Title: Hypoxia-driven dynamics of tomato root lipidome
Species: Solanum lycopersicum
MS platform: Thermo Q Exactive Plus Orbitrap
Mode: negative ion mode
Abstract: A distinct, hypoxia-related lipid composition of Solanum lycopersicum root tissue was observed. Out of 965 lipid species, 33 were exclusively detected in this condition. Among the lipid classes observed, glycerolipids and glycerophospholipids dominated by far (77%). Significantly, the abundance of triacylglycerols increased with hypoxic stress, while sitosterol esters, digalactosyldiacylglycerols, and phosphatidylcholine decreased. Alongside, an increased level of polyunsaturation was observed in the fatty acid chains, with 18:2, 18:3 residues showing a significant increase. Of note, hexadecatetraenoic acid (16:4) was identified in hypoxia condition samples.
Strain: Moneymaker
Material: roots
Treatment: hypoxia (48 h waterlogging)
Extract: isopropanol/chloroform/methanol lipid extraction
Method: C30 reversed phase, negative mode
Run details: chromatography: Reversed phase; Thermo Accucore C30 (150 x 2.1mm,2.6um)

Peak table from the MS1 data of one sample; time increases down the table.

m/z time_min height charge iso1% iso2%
145.0859 34.76 1.6e5 - - -
112.9723 34.76 7.7e4 - - -
132.9222 34.84 4.5e5 - - -
176.9124 34.92 1.1e5 - - -
112.9799 34.95 3.3e5 - - -
112.9969 35.00 7.5e4 - - -
100.9447 35.08 7.9e4 - - -
112.9459 35.11 2.9e5 - - -
112.9976 35.19 8.1e4 - - -
113.0231 35.24 3.1e5 - - -
112.9809 35.27 3.0e5 - - -
500.2016 35.38 9.1e4 - - -
112.9722 35.38 6.9e4 - - -
112.9802 35.43 3.3e5 - - -
158.8921 35.46 1.0e5 - - -
212.8453 35.46 6.3e4 - - -
248.9468 35.49 5.9e4 - - -
121.0282 35.51 3.0e5 - - -
113.0225 35.54 3.2e5 - - -
112.9875 35.54 3.1e5 - - -
211.8458 35.60 5.5e4 - - -
173.1175 35.62 7.8e4 - - -
100.9322 35.68 3.9e5 - - -
158.8920 35.68 9.7e4 - - -
132.9222 35.70 4.4e5 - - -
112.9802 35.76 3.7e5 - - -
483.2115 35.76 1.5e5 - - -
113.0242 35.81 1.9e5 - - -
158.8920 35.84 1.0e5 - - -
113.0228 35.92 3.7e5 - - -
159.8929 35.95 1.9e5 - - -
112.9883 35.97 3.6e5 - - -
112.9971 35.97 6.8e4 - - -
248.9734 35.97 6.0e4 - - -
112.9804 36.03 3.6e5 - - -
112.9448 36.11 2.9e5 - - -
158.8921 36.16 1.0e5 - - -
127.0388 36.32 8.7e4 - - -
209.8333 36.32 6.5e4 - - -
112.9808 36.35 2.9e5 - - -
